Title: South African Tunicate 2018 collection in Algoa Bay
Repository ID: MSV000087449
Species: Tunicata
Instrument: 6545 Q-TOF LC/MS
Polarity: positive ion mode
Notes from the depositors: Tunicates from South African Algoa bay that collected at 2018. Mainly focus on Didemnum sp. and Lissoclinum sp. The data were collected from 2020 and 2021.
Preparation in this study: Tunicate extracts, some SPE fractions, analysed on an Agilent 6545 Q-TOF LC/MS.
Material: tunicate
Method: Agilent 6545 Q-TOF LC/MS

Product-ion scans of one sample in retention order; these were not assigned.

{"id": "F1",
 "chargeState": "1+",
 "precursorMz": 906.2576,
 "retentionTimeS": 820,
 "msms": [[73.047,100.0],[74.050,23.2],[89.059,15.3],[136.080,9.8],[147.065,68.6],[148.064,11.2],[190.997,11.6],[207.030,60.0],[221.085,53.6],[222.082,8.6],[250.964,12.0],[265.019,15.2],[267.000,22.3],[267.998,15.5],[281.050,49.0],[282.053,9.2],[283.045,11.2],[326.985,7.3],[341.019,21.0],[355.067,12.9],[415.029,11.6],[799.641,7.5]]}

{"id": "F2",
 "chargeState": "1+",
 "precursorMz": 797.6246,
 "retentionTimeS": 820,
 "msms": [[135.060,13.0],[197.076,31.1],[295.102,9.1],[345.116,26.1],[515.367,14.2],[516.372,10.4],[627.525,22.0],[664.386,6.2],[669.231,8.2],[712.544,31.2],[723.581,6.7],[728.585,8.0],[797.624,100.0]]}

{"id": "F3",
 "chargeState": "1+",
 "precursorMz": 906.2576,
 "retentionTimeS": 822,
 "msms": [[73.047,27.8],[147.065,79.1],[207.030,54.7],[221.084,98.9],[222.085,66.3],[266.995,17.8],[281.051,78.3],[283.048,37.7],[284.262,24.4],[296.101,25.6],[341.017,100.0],[343.012,18.1],[355.073,58.1],[356.070,57.2],[357.080,30.4],[413.057,25.3],[417.034,42.6],[429.088,49.8],[430.088,39.7],[475.010,39.9],[594.407,17.1],[608.579,18.8]]}

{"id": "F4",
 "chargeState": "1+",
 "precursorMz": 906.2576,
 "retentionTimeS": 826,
 "msms": [[73.046,49.1],[95.084,25.2],[97.102,28.9],[147.064,27.7],[208.029,18.5],[221.084,68.6],[223.083,13.5],[224.083,12.2],[244.262,29.7],[281.049,30.6],[282.055,21.1],[283.042,30.6],[295.097,11.6],[327.965,14.0],[341.019,46.4],[342.019,37.9],[343.013,24.4],[355.071,100.0],[356.066,36.0],[400.976,13.0],[402.982,18.2],[429.088,25.7]]}

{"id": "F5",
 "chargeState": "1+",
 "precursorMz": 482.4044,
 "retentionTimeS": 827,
 "msms": [[69.048,5.4],[121.087,73.5],[146.095,21.6],[161.114,51.7],[189.811,15.2],[203.807,100.0],[232.122,33.8],[233.817,41.1],[252.818,30.8],[277.807,50.2],[278.800,56.1],[342.311,27.2],[344.326,37.6],[414.400,38.7]]}

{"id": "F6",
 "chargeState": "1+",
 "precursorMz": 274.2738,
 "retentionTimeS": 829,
 "msms": [[57.071,14.2],[88.075,18.3],[256.253,10.8],[274.272,100.0]]}

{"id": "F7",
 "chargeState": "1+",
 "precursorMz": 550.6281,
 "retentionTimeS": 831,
 "msms": [[85.107,0.8],[133.084,10.4],[325.284,21.1],[534.630,2.5],[550.624,100.0]]}

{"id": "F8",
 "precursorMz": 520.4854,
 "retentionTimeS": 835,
 "msms": [[95.083,12.0],[149.063,9.6],[159.117,9.8],[257.103,43.2],[443.286,14.2],[520.484,100.0]]}

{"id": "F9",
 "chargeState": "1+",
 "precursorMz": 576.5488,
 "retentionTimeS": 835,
 "msms": [[157.133,35.2],[165.044,4.1],[502.174,10.7],[549.995,14.2],[576.556,100.0]]}

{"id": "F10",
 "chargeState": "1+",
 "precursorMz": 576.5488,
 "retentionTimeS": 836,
 "msms": [[73.045,65.8],[90.063,52.7],[121.100,93.0],[123.078,35.0],[149.131,27.6],[183.065,10.0],[270.240,100.0],[374.378,33.7],[494.457,37.9],[505.454,57.9],[536.657,7.8],[576.548,23.6]]}

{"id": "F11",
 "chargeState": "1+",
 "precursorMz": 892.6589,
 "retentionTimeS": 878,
 "msms": [[57.032,100.0],[69.071,99.3],[87.044,35.0],[89.057,49.6],[133.085,73.6],[169.065,49.4],[179.127,26.2],[264.270,98.0],[265.273,20.3],[278.286,49.8],[392.394,37.6],[407.410,12.9],[504.343,18.8],[614.622,74.3],[615.626,44.9],[616.629,44.8],[618.598,21.6],[632.637,61.0],[633.632,71.6],[692.982,83.3],[754.358,51.9],[884.040,35.4]]}

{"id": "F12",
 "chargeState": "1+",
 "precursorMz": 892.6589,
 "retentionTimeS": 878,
 "msms": [[60.079,60.8],[81.068,30.0],[96.079,10.2],[110.103,26.3],[123.080,63.5],[133.084,41.0],[185.970,78.6],[264.273,79.3],[264.327,9.1],[265.272,100.0],[278.283,46.7],[280.263,43.6],[292.298,47.5],[294.307,15.0],[340.353,18.5],[364.362,38.5],[368.391,13.3],[488.814,17.4],[609.214,48.7],[615.621,44.2],[617.621,80.5],[711.119,7.4]]}
